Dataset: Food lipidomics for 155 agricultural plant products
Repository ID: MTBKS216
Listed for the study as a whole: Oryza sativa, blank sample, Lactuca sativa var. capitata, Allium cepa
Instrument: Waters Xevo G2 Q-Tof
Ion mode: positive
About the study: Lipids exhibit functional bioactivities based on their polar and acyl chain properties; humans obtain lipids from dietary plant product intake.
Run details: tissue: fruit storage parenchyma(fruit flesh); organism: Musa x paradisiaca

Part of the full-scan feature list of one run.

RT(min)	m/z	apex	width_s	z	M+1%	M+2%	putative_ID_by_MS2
5.72	895.7070	1.1e3	3	-	-	-
5.75	872.7173	1.5e4	5	1	65	21	C50H97NO10 [M+H]+
5.75	826.6307	6.4e3	6	1	58	23
5.76	894.7002	3.5e3	5	-	-	-
5.76	710.6756	1.7e3	4	-	-	-
5.77	1046.8006	1.4e3	4	-	-	-
5.77	1046.7742	4.5e3	4	1	65	-
5.78	1051.7294	3.1e3	5	1	63	-
5.80	1046.7640	5.2e3	5	1	56	28
5.80	1049.7682	1.3e3	2	1	23	-
5.81	842.6847	4.7e3	5	1	68	-
5.81	814.6308	2.9e3	5	-	-	-
5.82	844.7021	1.2e3	5	-	-	-
5.85	831.6876	6.1e3	6	1	32	9
5.85	835.6423	2.2e3	5	1	55	24
5.86	830.6848	1.1e4	7	-	-	-	C51H92NO7+
5.87	684.6494	5.8e3	4	1	49	-
5.87	654.6391	3.0e3	4	1	43	-
5.88	759.2189	1.5e3	3	1	56	21
5.90	517.2956	4.5e3	4	1	32	85
5.90	692.5832	1.5e3	3	-	-	-
5.90	1074.7814	1.5e3	3	-	-	-
5.90	520.2965	1.6e3	2	-	-	-
5.91	391.2836	1.9e3	22	-	-	-
5.91	802.6267	1.2e3	4	-	-	-
5.91	758.2168	1.2e3	4	-	-	-
5.92	855.7049	3.2e3	3	-	-	-
5.92	868.6966	1.3e3	4	-	-	-
5.92	692.5676	1.1e3	2	-	-	-
5.92	854.7057	6.2e3	4	1	59	-
5.92	874.7340	2.0e3	4	1	41	-
5.93	836.6968	1.5e3	5	-	-	-
5.93	758.5673	1.2e3	7	-	-	-
5.95	862.6672	1.5e3	5	-	-	-
5.95	912.7146	1.1e3	6	-	-	-
5.96	856.6995	2.0e4	6	1	63	18	C53H94NO7+
5.97	862.6494	1.9e3	4	1	27	-
5.97	870.7010	1.2e3	5	-	-	-
5.98	861.6584	2.6e3	6	-	-	-
5.99	842.6577	1.2e3	7	-	-	-
6.00	886.7330	2.5e3	5	1	68	41
6.02	818.6838	8.1e3	5	1	54	15
6.02	840.6455	5.9e3	7	1	52	-
6.02	1060.7846	4.0e3	5	1	82	23
6.02	1065.7457	2.5e3	5	1	67	-
6.02	1066.7380	1.6e3	4	-	-	-
6.02	823.6397	1.4e3	4	-	-	-
6.02	758.5543	1.3e3	3	-	-	-
6.02	190.9564	1.2e3	3	-	-	-
6.03	828.6462	1.3e4	6	-	-	-	PE 42:2, C47H90NO8P [M+H]+
6.03	830.6796	6.2e3	5	-	-	-
6.06	829.6492	6.6e3	6	-	-	-
6.08	758.5679	1.3e3	13	-	-	-
6.09	844.7011	3.5e3	8	1	48	15
6.09	844.6924	3.0e3	8	1	56	18
6.10	840.6384	1.6e3	4	-	-	-
6.11	668.6532	1.3e4	5	1	46	9
6.12	856.6961	2.0e3	6	-	-	-
6.13	698.6619	4.3e3	6	1	43	7
6.14	872.5725	1.7e3	7	1	24	-
6.15	1022.7817	3.8e3	6	1	53	24
6.18	832.7035	6.0e4	5	1	55	15	Sitoindoside I, C51H90O7 [M+NH4]+
6.18	397.3827	7.6e3	5	1	28	5
6.18	401.2907	3.2e3	5	1	17	-
6.18	871.5744	2.7e3	8	-	-	-
6.18	874.7484	1.7e3	6	-	-	-
6.18	846.7152	1.5e3	6	1	58	-
6.19	837.6590	4.4e3	7	1	65	-
6.19	1048.8013	1.9e3	6	1	82	46
6.24	900.7599	1.2e3	6	-	-	-
6.26	858.7196	1.9e4	6	1	54	19
6.26	1074.8085	6.7e3	5	1	75	30
6.26	1079.7614	3.6e3	5	-	-	-
6.26	863.6757	2.3e3	6	-	-	-
6.27	854.6682	4.7e3	6	1	61	22
6.28	1080.7826	1.7e3	6	1	58	-
6.30	842.6661	9.3e3	6	1	58	20
6.30	864.6660	1.6e3	3	1	53	-
6.32	758.5847	1.4e3	1	1	25	35
6.33	188.9555	1.2e3	3	-	-	-
6.34	391.2850	2.3e3	12	-	-	-
6.34	870.6912	1.7e3	5	-	-	-
6.34	740.7259	1.1e3	5	-	-	-
6.35	553.4370	1.2e3	1	-	-	-
6.35	712.6841	3.4e3	5	1	67	15
6.36	682.6732	1.0e4	4	1	43	14
6.38	830.6706	1.5e3	4	-	-	-
6.40	1029.7610	1.2e3	3	1	54	-
6.40	170.1293	1.1e3	14	-	-	-
6.41	1024.8102	4.0e3	4	1	68	23
6.41	832.2417	1.4e3	3	1	71	-
6.42	690.5096	1.2e3	5	-	-	-
6.43	830.6605	1.3e3	2	-	-	-
6.46	1050.8191	1.2e3	3	-	-	-
6.47	1089.8294	1.6e3	4	1	37	-
6.47	870.6972	1.3e3	6	-	-	-
6.47	784.6605	1.4e3	2	-	-	-
6.49	1093.7839	2.1e3	4	1	53	-
6.49	868.6835	1.9e3	4	1	39	-
6.49	1088.8129	1.3e3	4	-	-	-
6.50	391.2826	1.6e3	2	-	-	-
6.50	858.6929	1.7e3	2	-	-	-
6.53	856.6832	1.2e4	6	1	46	21	PE 44:2, C49H94NO8P [M+H]+
6.53	772.2769	1.8e3	4	1	70	49
6.55	858.7183	1.1e3	4	-	-	-
6.57	694.6369	1.2e3	5	1	55	-
6.60	391.2849	2.0e3	13	-	-	-
6.60	810.6582	1.3e3	2	-	-	-
6.61	696.6884	8.9e3	4	1	54	12
6.62	1001.7965	1.2e3	3	-	-	-
6.62	857.6937	1.5e3	3	-	-	-
6.62	885.7341	1.2e3	4	-	-	-
6.63	149.9310	1.5e3	3	-	-	-
6.64	884.7263	1.8e3	6	-	-	-
6.65	884.7091	1.4e3	2	-	-	-
6.65	860.7369	2.5e3	4	-	-	-
6.67	861.7507	1.1e3	4	-	-	-
6.69	1026.8267	1.3e3	4	1	70	-
6.73	720.6538	2.3e3	4	-	-	-
6.74	190.9579	1.3e3	17	-	-	-
6.76	870.6973	5.3e3	5	1	50	-
6.81	147.9311	1.2e3	21	-	-	-
6.82	391.2851	1.8e3	5	-	-	-
6.83	710.7129	1.4e3	4	-	-	-
6.84	710.6998	1.7e3	4	-	-	-
6.86	812.6775	2.8e3	5	-	-	-
6.88	147.9305	1.3e3	2	-	-	-
6.88	170.1310	1.2e3	2	-	-	-
6.89	813.6788	1.6e3	5	-	-	-
6.91	391.2864	1.9e3	4	-	-	-
6.95	190.9575	1.1e3	5	-	-	-
6.95	170.1287	1.2e3	13	-	-	-
6.96	884.7023	1.8e3	1	-	-	-
6.98	847.2858	1.8e3	3	1	73	-
6.98	391.2862	1.6e3	3	-	-	-
6.99	734.6731	1.3e3	4	-	-	-
6.99	147.9312	1.3e3	6	-	-	-
6.99	839.6914	1.2e3	5	-	-	-
7.00	847.2960	2.0e3	4	1	65	-
7.00	846.2963	1.9e3	3	-	-	-
7.00	884.7129	3.6e3	6	1	57	-
7.02	812.6767	1.7e3	3	1	70	-
7.02	149.0246	1.2e3	3	-	-	-
7.02	838.6954	1.4e3	3	-	-	-
7.03	722.6656	4.4e3	4	1	44	20
7.03	1466.9930	1.4e3	4	-	-	-
7.04	1467.0269	1.2e3	2	-	-	-
7.06	864.7118	3.0e3	4	-	-	-
7.10	884.7140	1.9e3	2	-	-	-
7.11	812.6649	1.6e3	2	-	-	-
7.12	170.1310	1.3e3	4	1	15	-
7.12	788.6771	2.3e3	5	-	-	-
7.13	814.6936	2.1e3	6	-	-	-
7.13	716.6698	1.6e3	5	-	-	-
7.15	815.6909	1.2e3	2	-	-	-
7.17	890.7256	1.7e4	5	1	61	19
7.17	931.7545	2.8e3	5	-	-	-
7.19	932.7661	3.3e3	5	1	61	-
7.25	736.6819	3.1e3	4	-	-	-
7.27	737.6823	1.8e3	3	-	-	-
7.28	188.9582	1.2e3	9	-	-	-
7.29	391.2838	1.8e3	17	-	-	-
7.29	814.6826	1.7e3	9	-	-	-
7.29	980.2681	1.3e3	3	1	68	91
7.30	980.2891	1.4e3	2	1	50	86
7.31	882.7504	1.4e3	5	-	-	-
7.31	881.7457	1.3e3	3	-	-	-
7.32	840.7079	6.3e3	6	1	73	24
7.34	908.7617	1.8e3	4	-	-	-
7.34	866.7230	7.4e3	5	1	58	-
7.36	907.7549	2.4e3	4	-	-	-
7.36	909.7692	1.3e3	2	-	-	-
7.39	790.6924	3.7e3	5	1	57	21
7.40	920.3123	1.4e3	6	1	90	90
7.40	920.3266	1.8e3	4	-	-	-
7.41	170.1287	1.4e3	7	-	-	-
7.41	832.7196	1.4e3	3	-	-	-
7.43	897.6967	1.8e3	3	-	-	-
7.43	1008.8175	1.1e3	5	-	-	-
7.44	892.7390	2.8e4	4	1	57	21	TG 54:8, C57H94O6 [M+NH4]+
7.44	934.7780	4.8e3	5	1	45	-
7.44	933.7656	3.9e3	5	-	-	-
7.45	906.7633	1.1e3	4	-	-	-
7.46	816.7066	1.9e3	10	1	62	21
7.46	920.7697	1.7e3	6	1	50	28
7.48	750.6991	3.4e3	6	-	-	-
7.49	854.7249	3.0e3	5	1	58	-
7.49	391.2845	2.0e3	8	-	-	-
7.50	751.6822	1.5e3	1	-	-	-
7.51	778.6750	1.2e3	2	-	-	-
7.51	750.6746	1.6e3	2	-	-	-
7.52	751.6987	1.8e3	3	-	-	-
7.56	842.7225	1.8e4	5	1	56	20	TG 50:5, C53H92O6 [M+NH4]+
7.56	884.7603	3.4e3	6	1	47	22
7.56	883.7496	2.9e3	7	-	-	-
7.59	613.5568	3.3e3	5	1	63	11
7.61	630.5808	9.9e3	6	1	51	-
7.61	671.6079	2.9e3	4	-	-	-
7.61	536.4369	2.5e3	10	1	36	21
7.64	169.1345	1.2e3	11	-	-	-
